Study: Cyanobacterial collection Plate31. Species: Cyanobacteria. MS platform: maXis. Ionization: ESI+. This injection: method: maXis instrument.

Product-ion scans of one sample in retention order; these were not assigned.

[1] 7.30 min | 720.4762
mass_to_charge=195.0795; relInt=10
mass_to_charge=209.8336; relInt=10
mass_to_charge=226.9489; relInt=11
mass_to_charge=257.1566; relInt=10
mass_to_charge=263.0786; relInt=11
mass_to_charge=318.2370; relInt=22
mass_to_charge=318.2734; relInt=10
mass_to_charge=333.2696; relInt=10
mass_to_charge=334.2107; relInt=10
mass_to_charge=340.1498; relInt=11
mass_to_charge=344.3176; relInt=10
mass_to_charge=366.2021; relInt=17
mass_to_charge=367.2170; relInt=11
mass_to_charge=370.2092; relInt=13
mass_to_charge=380.8575; relInt=14
mass_to_charge=404.9823; relInt=11
mass_to_charge=425.2131; relInt=100
mass_to_charge=425.9986; relInt=11
mass_to_charge=426.2134; relInt=32
mass_to_charge=427.2383; relInt=11
mass_to_charge=467.2525; relInt=10
mass_to_charge=674.0004; relInt=10

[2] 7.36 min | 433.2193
mass_to_charge=111.1072; relInt=7
mass_to_charge=133.1033; relInt=7
mass_to_charge=136.1120; relInt=7
mass_to_charge=145.0999; relInt=7
mass_to_charge=147.0796; relInt=7
mass_to_charge=193.1187; relInt=100
mass_to_charge=194.1214; relInt=11
mass_to_charge=226.9530; relInt=8
mass_to_charge=236.1232; relInt=8
mass_to_charge=237.1091; relInt=67
mass_to_charge=238.1149; relInt=16
mass_to_charge=273.1315; relInt=8
mass_to_charge=304.1291; relInt=7
mass_to_charge=304.2228; relInt=9
mass_to_charge=321.2024; relInt=8
mass_to_charge=336.2585; relInt=7
mass_to_charge=336.2994; relInt=10
mass_to_charge=371.2585; relInt=7
mass_to_charge=379.3133; relInt=7
mass_to_charge=389.2185; relInt=7
mass_to_charge=431.2008; relInt=11
mass_to_charge=433.2253; relInt=18

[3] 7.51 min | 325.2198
mass_to_charge=107.9437; relInt=78
mass_to_charge=109.0964; relInt=69
mass_to_charge=122.0989; relInt=54
mass_to_charge=149.1266; relInt=68
mass_to_charge=158.0794; relInt=78
mass_to_charge=159.8837; relInt=65
mass_to_charge=175.1496; relInt=57
mass_to_charge=202.1847; relInt=62
mass_to_charge=236.7390; relInt=59
mass_to_charge=238.0883; relInt=68
mass_to_charge=238.1128; relInt=70
mass_to_charge=249.1431; relInt=55
mass_to_charge=252.8542; relInt=81
mass_to_charge=263.1278; relInt=59
mass_to_charge=267.2666; relInt=59
mass_to_charge=280.9064; relInt=68
mass_to_charge=284.2016; relInt=57
mass_to_charge=285.2687; relInt=100
mass_to_charge=297.1662; relInt=58
mass_to_charge=304.2409; relInt=65
mass_to_charge=306.2692; relInt=61
mass_to_charge=320.3477; relInt=74

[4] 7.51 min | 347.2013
mass_to_charge=108.0843; relInt=68
mass_to_charge=135.1181; relInt=92
mass_to_charge=149.0221; relInt=70
mass_to_charge=156.0491; relInt=96
mass_to_charge=156.1710; relInt=70
mass_to_charge=173.0933; relInt=100
mass_to_charge=196.0319; relInt=83
mass_to_charge=209.0594; relInt=72
mass_to_charge=215.0556; relInt=75
mass_to_charge=227.2273; relInt=70
mass_to_charge=258.1221; relInt=75
mass_to_charge=259.2456; relInt=77
mass_to_charge=260.1469; relInt=81
mass_to_charge=272.0676; relInt=96
mass_to_charge=284.7857; relInt=74
mass_to_charge=300.2447; relInt=79
mass_to_charge=301.1972; relInt=81
mass_to_charge=316.8168; relInt=100
mass_to_charge=322.3957; relInt=74
mass_to_charge=332.1505; relInt=74
mass_to_charge=343.0641; relInt=77
mass_to_charge=345.1599; relInt=85

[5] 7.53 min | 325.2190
mass_to_charge=123.1175; relInt=5
mass_to_charge=124.1243; relInt=4
mass_to_charge=137.8595; relInt=4
mass_to_charge=179.9711; relInt=6
mass_to_charge=180.1340; relInt=5
mass_to_charge=214.1404; relInt=4
mass_to_charge=223.1599; relInt=4
mass_to_charge=237.1007; relInt=5
mass_to_charge=280.0634; relInt=4
mass_to_charge=285.2800; relInt=5
mass_to_charge=288.7461; relInt=6
mass_to_charge=293.1933; relInt=5
mass_to_charge=306.2703; relInt=6
mass_to_charge=308.2535; relInt=4
mass_to_charge=309.1102; relInt=5
mass_to_charge=316.2117; relInt=5
mass_to_charge=320.9148; relInt=5
mass_to_charge=323.1957; relInt=100
mass_to_charge=323.2607; relInt=12
mass_to_charge=323.2900; relInt=5
mass_to_charge=323.3652; relInt=6
mass_to_charge=325.2185; relInt=64

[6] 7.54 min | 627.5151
mass_to_charge=96.0633; relInt=5
mass_to_charge=151.1411; relInt=5
mass_to_charge=222.0523; relInt=5
mass_to_charge=311.0693; relInt=4
mass_to_charge=316.7180; relInt=5
mass_to_charge=317.1802; relInt=5
mass_to_charge=318.2405; relInt=84
mass_to_charge=319.2403; relInt=17
mass_to_charge=320.2585; relInt=18
mass_to_charge=321.2607; relInt=5
mass_to_charge=323.1962; relInt=6
mass_to_charge=324.2014; relInt=8
mass_to_charge=325.1990; relInt=4
mass_to_charge=332.2569; relInt=100
mass_to_charge=333.2584; relInt=32
mass_to_charge=334.8570; relInt=4
mass_to_charge=336.2541; relInt=18
mass_to_charge=347.1969; relInt=58
mass_to_charge=348.2028; relInt=7
mass_to_charge=450.7961; relInt=4
mass_to_charge=520.5181; relInt=5
mass_to_charge=624.4097; relInt=8

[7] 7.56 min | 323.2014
mass_to_charge=114.9712; relInt=29
mass_to_charge=117.9177; relInt=32
mass_to_charge=121.1007; relInt=27
mass_to_charge=122.0465; relInt=29
mass_to_charge=124.1242; relInt=32
mass_to_charge=149.1267; relInt=27
mass_to_charge=150.8133; relInt=27
mass_to_charge=160.1355; relInt=25
mass_to_charge=163.1034; relInt=31
mass_to_charge=182.0918; relInt=34
mass_to_charge=183.9334; relInt=31
mass_to_charge=237.1221; relInt=28
mass_to_charge=243.2165; relInt=30
mass_to_charge=277.1599; relInt=31
mass_to_charge=279.2313; relInt=55
mass_to_charge=285.1252; relInt=26
mass_to_charge=301.2112; relInt=31
mass_to_charge=306.2753; relInt=25
mass_to_charge=309.2325; relInt=36
mass_to_charge=314.9070; relInt=29
mass_to_charge=320.2502; relInt=29
mass_to_charge=321.2581; relInt=100

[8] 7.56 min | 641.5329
mass_to_charge=332.2570; relInt=100
mass_to_charge=333.2598; relInt=24
mass_to_charge=336.2520; relInt=13

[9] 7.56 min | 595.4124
mass_to_charge=301.2045; relInt=5
mass_to_charge=317.1780; relInt=100
mass_to_charge=318.1823; relInt=25
mass_to_charge=318.2430; relInt=8
mass_to_charge=321.1856; relInt=5
mass_to_charge=335.1910; relInt=50
mass_to_charge=336.1960; relInt=11
mass_to_charge=337.1971; relInt=5

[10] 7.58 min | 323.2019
mass_to_charge=116.0533; relInt=23
mass_to_charge=147.1087; relInt=26
mass_to_charge=167.9783; relInt=22
mass_to_charge=172.1164; relInt=21
mass_to_charge=183.2291; relInt=29
mass_to_charge=223.1692; relInt=28
mass_to_charge=224.1801; relInt=33
mass_to_charge=225.2248; relInt=23
mass_to_charge=237.1276; relInt=22
mass_to_charge=267.2824; relInt=22
mass_to_charge=280.2425; relInt=49
mass_to_charge=285.1514; relInt=25
mass_to_charge=297.0524; relInt=29
mass_to_charge=306.2850; relInt=27
mass_to_charge=320.2599; relInt=58
mass_to_charge=320.3116; relInt=29
mass_to_charge=321.1517; relInt=19
mass_to_charge=321.1754; relInt=31
mass_to_charge=321.2581; relInt=100

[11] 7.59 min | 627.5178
mass_to_charge=79.9574; relInt=11
mass_to_charge=163.1081; relInt=9
mass_to_charge=175.8348; relInt=9
mass_to_charge=223.2722; relInt=9
mass_to_charge=236.1999; relInt=10
mass_to_charge=318.2385; relInt=100
mass_to_charge=319.2446; relInt=34
mass_to_charge=320.2554; relInt=71
mass_to_charge=323.1963; relInt=54
mass_to_charge=324.1949; relInt=22
mass_to_charge=324.2667; relInt=9
mass_to_charge=325.2228; relInt=9
mass_to_charge=327.2292; relInt=16
mass_to_charge=328.8161; relInt=9
mass_to_charge=332.2552; relInt=79
mass_to_charge=333.2616; relInt=37
mass_to_charge=336.2523; relInt=29
mass_to_charge=347.1976; relInt=40
mass_to_charge=525.4411; relInt=9
mass_to_charge=623.3959; relInt=16
mass_to_charge=624.3986; relInt=34
mass_to_charge=625.4066; relInt=15

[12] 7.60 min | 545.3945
mass_to_charge=77.0672; relInt=7
mass_to_charge=110.9860; relInt=7
mass_to_charge=136.0518; relInt=9
mass_to_charge=140.8547; relInt=7
mass_to_charge=141.8248; relInt=8
mass_to_charge=211.2085; relInt=9
mass_to_charge=238.1832; relInt=7
mass_to_charge=266.9312; relInt=7
mass_to_charge=273.1823; relInt=10
mass_to_charge=304.1851; relInt=25
mass_to_charge=317.1787; relInt=100
mass_to_charge=318.1827; relInt=18
mass_to_charge=319.1929; relInt=11
mass_to_charge=320.2333; relInt=7
mass_to_charge=321.1778; relInt=8
mass_to_charge=332.2573; relInt=13
mass_to_charge=335.1891; relInt=52
mass_to_charge=336.1914; relInt=21
mass_to_charge=342.2200; relInt=7
mass_to_charge=475.2936; relInt=9
mass_to_charge=511.2277; relInt=8
mass_to_charge=542.3436; relInt=7
